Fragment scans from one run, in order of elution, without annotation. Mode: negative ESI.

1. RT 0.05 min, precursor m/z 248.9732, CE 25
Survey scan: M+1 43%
248.9196,0.6%;248.9313,0.5%;248.9732,100.0%;249.0160,0.5%;249.0270,0.7%

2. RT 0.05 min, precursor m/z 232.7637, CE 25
132.8668,73.9%;134.8643,100.0%;232.7636,49.9%

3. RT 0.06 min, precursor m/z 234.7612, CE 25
132.8668,18.9%;134.8643,100.0%;136.8618,45.1%;234.7612,45.7%

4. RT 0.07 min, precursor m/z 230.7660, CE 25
132.8668,100.0%;230.7661,26.8%

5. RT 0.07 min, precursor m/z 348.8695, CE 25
248.9732,100.0%;348.8695,22.2%

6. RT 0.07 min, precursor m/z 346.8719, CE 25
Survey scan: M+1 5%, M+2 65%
248.9731,100.0%;346.8720,22.7%

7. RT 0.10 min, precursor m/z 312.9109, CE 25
75.0068,6.6%;114.9351,100.0%;248.9731,92.3%;312.9112,4.1%

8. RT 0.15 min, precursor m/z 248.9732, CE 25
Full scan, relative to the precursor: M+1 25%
248.9193,0.7%;248.9731,100.0%;249.0264,0.8%

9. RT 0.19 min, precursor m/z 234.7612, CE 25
132.8667,18.2%;134.8643,100.0%;136.8618,46.9%;234.7612,51.0%

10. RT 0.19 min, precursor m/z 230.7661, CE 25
132.8668,100.0%;230.7661,30.4%

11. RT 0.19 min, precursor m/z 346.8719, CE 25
248.9731,100.0%;346.8719,23.7%

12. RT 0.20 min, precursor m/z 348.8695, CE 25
248.9731,100.0%;348.8695,23.5%

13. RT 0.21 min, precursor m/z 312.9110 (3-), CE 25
75.0069,4.6%;114.9351,100.0%;248.9732,91.4%;312.9114,14.0%

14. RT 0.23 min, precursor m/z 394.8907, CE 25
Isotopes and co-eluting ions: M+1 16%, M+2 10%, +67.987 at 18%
79.1026,11.1%;100.8993,9.3%;146.9378,73.0%;190.9276,100.0%;248.9739,19.3%;294.0535,8.5%

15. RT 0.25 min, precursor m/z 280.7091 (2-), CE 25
97.4803,19.9%;123.0424,12.8%;134.8643,48.5%;136.8617,33.6%;174.8775,12.0%;178.8154,21.8%;180.8121,50.8%;182.8092,12.1%;280.7089,100.0%;294.5204,12.4%

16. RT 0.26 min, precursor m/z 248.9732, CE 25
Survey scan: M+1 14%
248.9193,0.7%;248.9315,0.5%;248.9732,100.0%;249.0159,0.6%;249.0268,0.7%

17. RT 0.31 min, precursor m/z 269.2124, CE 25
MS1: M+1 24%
117.9501,6.9%;222.8188,8.4%;230.8704,7.2%;262.1917,7.4%;269.2123,100.0%

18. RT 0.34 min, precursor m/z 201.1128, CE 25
99.9244,100.0%;100.9246,5.4%;201.1123,6.2%

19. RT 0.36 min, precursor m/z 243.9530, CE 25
99.9246,22.1%;100.9324,42.9%;115.9194,100.0%;158.9745,56.2%;185.8635,31.2%;199.8507,18.5%;200.8503,69.5%;215.8466,18.4%;217.9004,18.9%;225.7988,26.4%

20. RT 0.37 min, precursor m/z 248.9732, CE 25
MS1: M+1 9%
248.9194,0.7%;248.9732,100.0%;249.0267,0.7%

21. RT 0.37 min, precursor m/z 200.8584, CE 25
99.9245,20.7%;200.8586,100.0%

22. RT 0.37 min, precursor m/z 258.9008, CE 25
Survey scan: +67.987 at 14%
99.9244,18.9%;200.8584,100.0%

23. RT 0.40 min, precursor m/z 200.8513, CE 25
99.9244,100.0%

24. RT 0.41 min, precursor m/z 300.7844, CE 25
199.8505,100.0%;200.8503,7.8%

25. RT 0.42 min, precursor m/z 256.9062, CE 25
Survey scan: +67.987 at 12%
97.9301,7.0%;99.9246,9.4%;116.9270,5.5%;198.8329,4.2%;198.8639,100.0%;213.8188,5.2%

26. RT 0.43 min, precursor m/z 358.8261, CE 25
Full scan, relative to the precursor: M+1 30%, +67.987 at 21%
199.8506,100.0%

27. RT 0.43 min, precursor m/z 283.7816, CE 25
167.9419,1.6%;199.8507,17.7%;283.7815,100.0%

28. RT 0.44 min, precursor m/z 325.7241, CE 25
197.8563,7.8%;199.8505,100.0%

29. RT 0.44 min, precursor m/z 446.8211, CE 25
125.9569,8.4%;136.1402,8.3%;199.8511,37.1%;200.8506,100.0%;222.1184,9.1%;328.7209,15.9%

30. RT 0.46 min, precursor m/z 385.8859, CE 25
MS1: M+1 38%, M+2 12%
79.9412,4.6%;121.8930,5.0%;199.8505,100.0%;199.9591,5.3%;225.2599,5.6%;248.8482,4.5%;267.7872,35.2%;299.7757,6.9%;374.4468,5.0%

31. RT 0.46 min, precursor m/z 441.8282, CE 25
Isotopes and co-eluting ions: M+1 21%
111.8809,8.4%;197.8560,100.0%;199.8506,49.5%;267.2264,9.8%;307.6797,9.5%;323.7295,23.5%

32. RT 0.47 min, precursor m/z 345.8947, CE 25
99.9242,20.0%;227.7959,100.0%;245.8055,41.8%;275.3060,13.3%

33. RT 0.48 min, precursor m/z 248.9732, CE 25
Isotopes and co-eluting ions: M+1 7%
248.9191,0.7%;248.9731,100.0%;249.0264,0.7%

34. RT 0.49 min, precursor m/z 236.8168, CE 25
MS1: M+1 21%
136.8907,47.3%;159.1850,4.9%;181.8705,4.5%;199.8507,56.0%;200.8518,5.2%;201.8497,11.8%;236.8171,100.0%

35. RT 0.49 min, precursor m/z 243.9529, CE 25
99.9242,26.2%;100.9321,33.4%;115.9195,91.3%;158.9749,60.0%;185.8637,41.5%;199.8503,32.0%;200.8499,100.0%;201.8664,30.2%;215.8461,54.7%;225.7983,24.3%

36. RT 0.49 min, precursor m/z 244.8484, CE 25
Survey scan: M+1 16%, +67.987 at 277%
99.9244,47.5%;115.9189,4.1%;116.9193,5.2%;159.9744,4.6%;186.8624,7.6%;200.8586,100.0%;201.8489,17.5%

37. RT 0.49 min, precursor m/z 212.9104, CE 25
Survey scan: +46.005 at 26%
118.9230,96.6%;169.0857,5.3%;169.1229,12.0%;212.9104,100.0%

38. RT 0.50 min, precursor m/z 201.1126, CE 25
99.9244,100.0%;100.9247,6.6%

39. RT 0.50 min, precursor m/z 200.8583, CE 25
99.9244,20.6%;200.8587,100.0%

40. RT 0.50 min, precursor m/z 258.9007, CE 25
99.9244,18.5%;200.8584,100.0%

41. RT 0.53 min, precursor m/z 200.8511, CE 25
99.9244,100.0%

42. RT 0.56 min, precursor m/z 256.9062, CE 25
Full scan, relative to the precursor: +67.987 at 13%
97.9299,8.5%;99.9244,8.2%;116.9272,5.6%;198.8328,4.5%;198.8639,100.0%;213.8191,5.2%

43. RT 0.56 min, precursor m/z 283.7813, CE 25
77.9985,1.1%;118.1163,1.6%;199.8503,11.0%;283.7813,100.0%

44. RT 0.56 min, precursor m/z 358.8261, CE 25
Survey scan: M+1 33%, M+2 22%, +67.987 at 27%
199.8505,100.0%

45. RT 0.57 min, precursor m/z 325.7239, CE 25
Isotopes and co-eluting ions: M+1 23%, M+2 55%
197.8559,7.3%;199.8506,100.0%

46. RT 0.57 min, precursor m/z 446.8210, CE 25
156.0070,10.0%;164.1263,8.9%;199.8505,42.3%;200.8506,100.0%;328.7215,12.6%

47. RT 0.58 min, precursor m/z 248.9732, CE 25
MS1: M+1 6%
248.9192,0.7%;248.9732,100.0%;249.0267,0.7%

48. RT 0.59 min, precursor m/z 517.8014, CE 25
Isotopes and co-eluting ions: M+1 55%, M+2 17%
103.9607,20.2%;199.8504,100.0%;200.8585,67.6%;274.2130,22.5%;299.7761,43.5%;424.7590,24.0%

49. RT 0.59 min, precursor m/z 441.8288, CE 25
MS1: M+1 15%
97.4796,23.0%;128.7164,10.9%;197.8561,100.0%;199.8498,74.2%;323.7287,17.2%

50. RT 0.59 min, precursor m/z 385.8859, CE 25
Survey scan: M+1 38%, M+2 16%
79.9106,4.0%;199.8506,100.0%;267.7859,34.6%;299.7771,5.1%

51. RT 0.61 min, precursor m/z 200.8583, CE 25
99.9244,18.6%;200.8587,100.0%

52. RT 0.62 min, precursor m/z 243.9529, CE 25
99.9241,19.5%;100.9321,36.7%;115.9195,100.0%;158.9745,65.2%;183.8554,20.8%;185.8633,35.5%;199.8506,27.9%;200.8504,96.4%;215.8452,45.5%;225.7981,24.4%

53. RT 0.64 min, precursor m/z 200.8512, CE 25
99.9244,100.0%

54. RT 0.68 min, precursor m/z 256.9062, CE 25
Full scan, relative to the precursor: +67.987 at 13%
97.9298,9.2%;99.9246,8.4%;116.9272,6.8%;198.8331,4.7%;198.8638,100.0%;213.8189,10.9%

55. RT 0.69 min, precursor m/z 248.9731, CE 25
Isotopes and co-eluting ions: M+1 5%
248.9197,0.6%;248.9732,100.0%;249.0159,0.6%;249.0269,0.8%

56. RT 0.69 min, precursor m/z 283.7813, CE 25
97.0416,1.7%;199.8503,10.9%;283.7813,100.0%

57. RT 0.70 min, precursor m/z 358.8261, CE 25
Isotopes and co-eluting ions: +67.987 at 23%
97.4766,5.8%;199.8506,100.0%

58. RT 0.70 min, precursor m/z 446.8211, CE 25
183.0775,12.1%;199.8507,50.5%;200.8506,100.0%;202.9218,12.6%;328.7210,12.8%;385.9036,12.8%;390.4590,13.2%

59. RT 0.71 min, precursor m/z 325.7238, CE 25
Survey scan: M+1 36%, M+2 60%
166.8324,9.5%;197.8561,7.6%;199.8505,100.0%;229.7927,9.0%;325.7247,4.6%

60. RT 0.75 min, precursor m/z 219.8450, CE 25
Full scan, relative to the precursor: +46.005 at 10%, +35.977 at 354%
115.9189,2.2%;124.8929,1.8%;129.8663,5.2%;131.0450,1.6%;160.8413,35.3%;161.8560,1.8%;175.9412,2.7%;219.8450,100.0%

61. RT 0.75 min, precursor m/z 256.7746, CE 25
126.9040,9.8%;128.0342,29.2%;129.8690,3.3%;134.8934,5.4%;177.0104,2.6%;198.8641,12.2%;213.0876,4.9%;220.8449,47.5%;239.0671,24.5%;256.7766,100.0%

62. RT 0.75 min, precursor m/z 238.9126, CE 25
89.0231,100.0%;96.9582,46.4%;101.0230,77.0%;113.0228,26.0%;116.9269,31.6%;128.0335,28.9%;160.8414,68.6%;194.9047,40.9%;201.8499,32.0%;221.0120,32.4%

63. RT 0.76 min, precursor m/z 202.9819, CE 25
87.0550,13.3%;123.8766,16.8%;129.0661,10.3%;145.0609,100.0%;165.8358,61.7%;166.8324,68.1%;167.8328,20.3%;169.0609,11.4%;173.0561,66.8%;173.0924,44.3%

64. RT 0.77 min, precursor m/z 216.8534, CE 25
100.9323,24.2%;115.9195,47.3%;116.9273,37.5%;127.8690,16.7%;158.9745,33.1%;173.0923,43.9%;187.1082,100.0%;199.0722,26.5%;199.8510,13.9%;216.8533,26.3%

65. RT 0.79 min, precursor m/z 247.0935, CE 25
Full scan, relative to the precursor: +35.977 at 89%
135.0297,50.3%;145.0299,30.7%;157.0307,29.9%;173.0556,30.6%;173.0806,35.1%;180.0661,47.5%;187.0414,100.0%;187.1082,38.2%;199.1083,75.9%;217.0516,51.4%

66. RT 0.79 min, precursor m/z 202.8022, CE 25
127.0501,6.3%;135.0301,59.6%;145.0609,100.0%;173.0923,9.9%

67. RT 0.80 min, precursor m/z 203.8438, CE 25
102.0547,4.7%;128.0342,10.9%;136.0335,9.0%;146.0450,100.0%;146.0629,14.2%;168.0271,12.1%

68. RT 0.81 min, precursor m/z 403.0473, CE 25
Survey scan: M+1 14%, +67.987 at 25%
112.9840,7.2%;115.9194,6.6%;157.0127,5.1%;158.9748,5.4%;267.0735,100.0%;335.0602,18.2%

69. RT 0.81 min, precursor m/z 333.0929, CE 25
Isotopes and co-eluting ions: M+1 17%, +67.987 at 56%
89.0230,58.2%;112.9844,100.0%;171.0588,5.3%;192.0482,60.2%;221.0928,5.4%;243.0614,17.1%;255.1142,5.4%;265.1176,4.0%

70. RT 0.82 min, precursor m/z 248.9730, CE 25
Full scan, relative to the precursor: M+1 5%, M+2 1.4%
112.9843,41.8%;154.9728,2.9%;248.9731,100.0%

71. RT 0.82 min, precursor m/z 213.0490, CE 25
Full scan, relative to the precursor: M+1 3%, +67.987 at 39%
127.0502,8.0%;145.0609,100.0%

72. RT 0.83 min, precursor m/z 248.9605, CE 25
112.9844,100.0%

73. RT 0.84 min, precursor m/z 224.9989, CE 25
89.0229,68.1%;112.9843,100.0%;113.9248,20.2%;129.0155,9.0%;131.0115,75.2%;156.9804,13.5%;157.0111,40.8%;163.1120,57.9%;179.0554,24.1%;181.1225,12.6%

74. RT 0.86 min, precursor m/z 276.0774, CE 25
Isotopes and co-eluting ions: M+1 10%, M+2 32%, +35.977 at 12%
80.8781,3.9%;89.0224,15.8%;91.0994,4.3%;114.0227,4.3%;156.0343,14.7%;164.0705,9.5%;186.0455,35.9%;216.0556,18.0%;276.0772,100.0%

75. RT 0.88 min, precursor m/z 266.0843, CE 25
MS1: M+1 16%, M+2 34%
113.9875,5.4%;115.0196,90.5%;116.0323,4.7%;116.9270,8.7%;221.9858,6.8%;266.0841,100.0%

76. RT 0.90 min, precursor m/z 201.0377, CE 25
75.0069,5.5%;89.0230,100.0%;99.9245,26.4%;100.9239,8.0%;115.9193,4.4%;125.0018,4.2%;139.1120,29.2%;157.0866,5.5%;183.1026,19.5%;201.0382,9.8%

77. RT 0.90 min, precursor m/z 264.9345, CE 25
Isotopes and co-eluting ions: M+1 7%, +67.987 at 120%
96.9581,6.3%;112.9844,100.0%;114.0237,6.7%;116.0906,7.0%;221.0934,6.8%

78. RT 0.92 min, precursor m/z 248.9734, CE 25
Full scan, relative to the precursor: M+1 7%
112.9844,1.8%;248.9732,100.0%

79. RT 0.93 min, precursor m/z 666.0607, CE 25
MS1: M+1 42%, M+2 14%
139.0942,1.8%;155.1643,2.1%;186.8776,1.9%;455.0634,1.9%;466.2990,2.0%;666.0607,100.0%

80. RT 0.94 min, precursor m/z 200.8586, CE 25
75.0069,1.9%;89.0229,6.9%;99.9245,20.4%;115.9194,1.6%;116.9276,1.5%;139.0751,1.3%;139.1121,5.5%;157.0869,1.7%;183.1037,2.3%;200.8588,100.0%

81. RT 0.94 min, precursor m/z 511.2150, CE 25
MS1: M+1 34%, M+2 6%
98.9372,5.2%;113.9249,19.8%;114.9325,5.2%;115.9187,6.4%;149.8318,2.5%;183.0839,2.7%;248.2484,2.6%;274.8832,3.5%;511.2139,100.0%

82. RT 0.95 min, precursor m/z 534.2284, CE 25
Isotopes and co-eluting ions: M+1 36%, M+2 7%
100.9324,42.1%;115.9194,100.0%;158.9747,95.0%;274.1508,6.5%;306.0784,5.5%;491.5101,6.1%;529.3220,5.2%

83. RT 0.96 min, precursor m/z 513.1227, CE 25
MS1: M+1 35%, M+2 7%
100.9323,33.6%;115.9194,100.0%;116.9273,31.4%;196.9543,4.1%;513.1219,14.5%

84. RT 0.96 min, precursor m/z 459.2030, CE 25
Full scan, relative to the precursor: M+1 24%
102.9553,100.0%;169.9403,57.4%;170.8284,63.8%;177.9719,65.4%;206.8974,60.6%

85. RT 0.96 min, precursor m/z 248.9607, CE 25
112.9843,100.0%

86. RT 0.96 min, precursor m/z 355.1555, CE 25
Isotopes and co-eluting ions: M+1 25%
98.9372,8.4%;100.9318,8.6%;113.9250,20.5%;115.9195,20.7%;116.9269,9.1%;156.9804,19.0%;158.9749,17.2%;236.8202,21.4%;249.1133,45.7%;355.1559,100.0%

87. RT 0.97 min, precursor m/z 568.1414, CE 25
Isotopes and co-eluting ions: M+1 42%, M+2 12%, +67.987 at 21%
99.9244,100.0%;130.9103,6.6%;172.8635,8.8%;374.2298,10.0%;411.8563,7.7%;461.9606,8.2%;498.1354,92.3%

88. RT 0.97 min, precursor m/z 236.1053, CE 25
87.9233,7.4%;103.9191,12.9%;123.9455,2.9%;146.9377,7.3%;168.0269,31.2%;192.1153,5.7%;218.0958,3.7%;236.1053,100.0%

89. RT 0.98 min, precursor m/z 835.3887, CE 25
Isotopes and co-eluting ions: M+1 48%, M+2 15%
85.0274,1.5%;133.0646,2.6%;152.9390,1.0%;324.2001,1.0%;438.2023,1.1%;439.1939,5.4%;485.0844,1.2%;835.3879,100.0%

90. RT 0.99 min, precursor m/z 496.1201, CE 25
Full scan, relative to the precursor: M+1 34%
79.0020,3.4%;97.0968,2.8%;99.9242,6.4%;100.9320,3.9%;115.9194,7.7%;165.8131,3.9%;356.2902,3.2%;384.9586,3.0%;448.8213,3.2%;496.1197,100.0%

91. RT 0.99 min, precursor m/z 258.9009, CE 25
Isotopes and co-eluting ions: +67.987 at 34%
99.9244,22.9%;200.8583,100.0%

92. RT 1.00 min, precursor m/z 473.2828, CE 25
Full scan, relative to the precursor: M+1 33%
151.1150,4.4%;250.0464,4.5%;395.2142,4.1%;473.2818,100.0%

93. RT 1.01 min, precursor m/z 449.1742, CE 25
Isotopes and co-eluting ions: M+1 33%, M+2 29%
87.0349,85.5%;102.9556,84.0%;224.2441,95.2%;283.2845,100.0%

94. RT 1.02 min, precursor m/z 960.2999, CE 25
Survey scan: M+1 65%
99.9240,38.4%;112.8491,20.1%;177.2236,22.9%;177.9916,24.4%;184.0224,22.3%;299.8827,23.9%;498.1328,70.2%;892.3105,100.0%

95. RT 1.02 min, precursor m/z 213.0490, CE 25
118.9229,68.5%;127.0500,4.1%;145.0609,100.0%;153.0547,9.8%;169.0856,4.3%;169.1234,5.4%

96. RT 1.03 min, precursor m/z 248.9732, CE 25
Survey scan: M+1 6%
112.9844,1.4%;248.9731,100.0%

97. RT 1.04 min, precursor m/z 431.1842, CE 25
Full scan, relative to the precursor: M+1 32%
158.9753,85.6%;194.1997,75.8%;196.1318,76.1%;201.8076,88.9%;208.2095,100.0%;314.2707,86.8%

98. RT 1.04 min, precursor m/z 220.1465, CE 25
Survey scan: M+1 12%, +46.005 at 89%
88.9791,1.3%;196.2496,1.5%;197.8558,3.4%;220.1465,100.0%

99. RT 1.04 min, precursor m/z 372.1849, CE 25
100.9324,40.8%;115.9195,100.0%;116.9271,16.8%;130.0932,5.6%;236.0139,11.6%;369.8185,6.4%

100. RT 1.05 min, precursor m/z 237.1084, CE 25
97.9296,10.7%;99.9243,9.7%;116.9271,7.1%;128.9361,4.5%;139.9193,4.2%;149.1315,3.9%;193.1191,8.5%;219.0973,4.6%;237.1088,100.0%

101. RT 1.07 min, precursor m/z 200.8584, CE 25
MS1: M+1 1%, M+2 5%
99.9244,18.7%;115.9193,0.8%;200.8585,100.0%

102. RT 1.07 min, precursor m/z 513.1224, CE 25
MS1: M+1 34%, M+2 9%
100.9322,26.0%;115.9195,100.0%;116.9272,25.2%;513.1230,11.6%

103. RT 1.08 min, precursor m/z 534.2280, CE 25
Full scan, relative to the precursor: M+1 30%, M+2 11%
94.3012,38.1%;97.4781,100.0%;113.6810,42.6%;279.3490,39.3%;345.7522,42.4%

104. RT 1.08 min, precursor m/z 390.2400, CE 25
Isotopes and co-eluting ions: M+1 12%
89.9090,3.8%;118.9390,3.4%;206.0708,4.6%;390.2399,100.0%

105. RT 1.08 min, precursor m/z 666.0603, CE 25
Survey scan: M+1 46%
115.1406,3.4%;170.0223,3.3%;232.9642,2.9%;249.1949,3.1%;377.2048,3.0%;581.2695,5.0%;589.9734,3.0%;666.0601,100.0%

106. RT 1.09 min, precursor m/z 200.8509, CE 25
99.9244,100.0%

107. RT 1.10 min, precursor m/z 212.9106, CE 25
109.0232,4.5%;115.9190,5.9%;118.9230,100.0%;145.0609,18.5%;151.1109,4.7%;158.9933,4.4%;169.0879,4.3%;169.1229,8.1%;195.1039,4.2%;212.9103,91.2%

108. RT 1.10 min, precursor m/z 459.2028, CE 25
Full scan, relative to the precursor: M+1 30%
87.4192,77.5%;94.7634,77.3%;97.4791,100.0%;211.0589,90.8%;268.3869,77.9%;358.4054,99.1%

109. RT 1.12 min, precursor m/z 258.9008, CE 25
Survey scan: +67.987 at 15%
99.9244,18.5%;200.8584,100.0%

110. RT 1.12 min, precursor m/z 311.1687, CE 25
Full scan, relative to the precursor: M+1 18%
93.9064,3.5%;115.9194,7.5%;158.9747,4.4%;174.9556,8.7%;179.1390,3.1%;199.1085,3.1%;205.0503,14.9%;215.0033,3.2%;279.9075,3.8%;311.1688,100.0%

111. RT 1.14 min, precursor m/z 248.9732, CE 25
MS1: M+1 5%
248.9192,0.8%;248.9731,100.0%;249.0265,0.7%

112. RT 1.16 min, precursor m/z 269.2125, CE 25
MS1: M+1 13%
146.0119,8.6%;158.8900,8.6%;200.8824,9.0%;200.9718,8.6%;202.9504,8.5%;251.2023,8.0%;262.7372,9.7%;269.2122,100.0%

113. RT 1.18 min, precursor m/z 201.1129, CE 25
99.9244,100.0%;100.9245,4.4%;201.1127,8.9%

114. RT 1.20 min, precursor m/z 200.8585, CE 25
99.9244,18.6%;200.8586,100.0%

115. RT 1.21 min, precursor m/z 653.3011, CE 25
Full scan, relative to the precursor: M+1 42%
84.0640,8.0%;146.1690,8.1%;149.1958,9.1%;653.3026,100.0%

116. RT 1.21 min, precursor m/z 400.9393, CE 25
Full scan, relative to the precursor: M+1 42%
79.6171,55.5%;97.4793,59.8%;100.9319,48.8%;103.3721,47.6%;112.9845,48.7%;115.9189,100.0%;117.2496,41.5%;337.6418,57.2%;381.5902,48.8%

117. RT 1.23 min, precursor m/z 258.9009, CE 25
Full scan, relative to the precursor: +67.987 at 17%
99.9244,17.3%;200.8584,100.0%

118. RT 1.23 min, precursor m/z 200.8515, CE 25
99.9244,100.0%

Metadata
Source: Homo sapiens
Mass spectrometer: Thermo Q Exactive Orbitrap
Preparation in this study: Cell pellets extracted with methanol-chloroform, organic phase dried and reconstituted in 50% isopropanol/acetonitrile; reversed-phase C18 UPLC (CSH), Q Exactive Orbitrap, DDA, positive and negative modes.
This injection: strain: RCC4; medium: DMEM with 10% fetal bovine serum; method: negative ion mode; genotype: STBD1 knockdown (shSTBD1); extract: methanol-chloroform lipid extraction; material: renal cancer cells
Project: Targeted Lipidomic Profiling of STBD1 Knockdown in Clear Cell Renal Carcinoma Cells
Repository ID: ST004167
